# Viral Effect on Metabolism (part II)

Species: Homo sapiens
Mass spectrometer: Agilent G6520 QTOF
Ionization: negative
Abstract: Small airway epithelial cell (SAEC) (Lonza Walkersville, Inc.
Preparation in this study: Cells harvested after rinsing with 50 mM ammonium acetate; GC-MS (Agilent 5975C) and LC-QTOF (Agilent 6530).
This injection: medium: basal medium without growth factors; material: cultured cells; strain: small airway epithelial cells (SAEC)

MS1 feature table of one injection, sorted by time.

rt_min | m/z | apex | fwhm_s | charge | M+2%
6.90 | 267.083 | 1.4e3 | 14 | - | -
6.90 | 384.140 | 1.3e3 | 11 | - | -
6.90 | 354.853 | 1.2e3 | 67 | - | -
6.92 | 223.012 | 1.5e3 | 9 | - | -
6.94 | 223.014 | 1.7e3 | 37 | - | -
6.95 | 375.119 | 2.1e3 | 81 | 1 | -
6.95 | 344.098 | 1.7e3 | 29 | - | -
6.95 | 391.093 | 1.4e3 | 25 | - | -
7.00 | 132.995 | 1.2e3 | 15 | - | -
7.02 | 359.068 | 2.6e3 | 30 | 1 | -
7.02 | 291.111 | 1.3e3 | 5 | - | -
7.04 | 389.029 | 1.1e3 | 9 | - | -
7.07 | 348.118 | 1.6e3 | 41 | - | -
7.07 | 181.067 | 1.3e3 | 27 | - | -
7.09 | 494.968 | 1.7e3 | 125 | - | -
7.12 | 487.186 | 1.3e3 | 22 | - | -
7.15 | 439.187 | 1.2e3 | 33 | - | -
7.15 | 117.062 | 1.1e3 | 25 | - | -
7.17 | 435.115 | 1.8e3 | 26 | - | -
7.20 | 331.086 | 2.7e3 | 66 | - | -
7.22 | 218.994 | 1.3e3 | 51 | - | -
7.22 | 498.223 | 1.2e3 | 23 | - | -
7.24 | 291.123 | 1.8e3 | 14 | - | -
7.25 | 482.170 | 3.0e3 | 51 | - | -
7.25 | 267.081 | 1.7e3 | 34 | - | -
7.25 | 426.153 | 1.3e3 | 64 | - | -
7.27 | 455.180 | 1.6e3 | 62 | - | -
7.29 | 665.188 | 3.1e3 | 57 | - | -
7.29 | 330.096 | 3.0e3 | 32 | - | -
7.29 | 513.109 | 1.4e3 | 58 | - | -
7.32 | 388.817 | 1.1e3 | 118 | - | -
7.34 | 384.144 | 2.6e3 | 72 | - | -
7.34 | 291.128 | 1.8e3 | 15 | - | -
7.35 | 389.034 | 1.2e3 | 40 | - | -
7.37 | 158.083 | 1.3e3 | 112 | - | -
7.37 | 681.162 | 1.2e3 | 24 | - | -
7.39 | 359.130 | 1.6e3 | 21 | 1 | -
7.39 | 274.054 | 1.4e3 | 15 | - | -
7.40 | 373.063 | 1.7e3 | 38 | - | -
7.40 | 242.076 | 1.4e3 | 57 | - | -
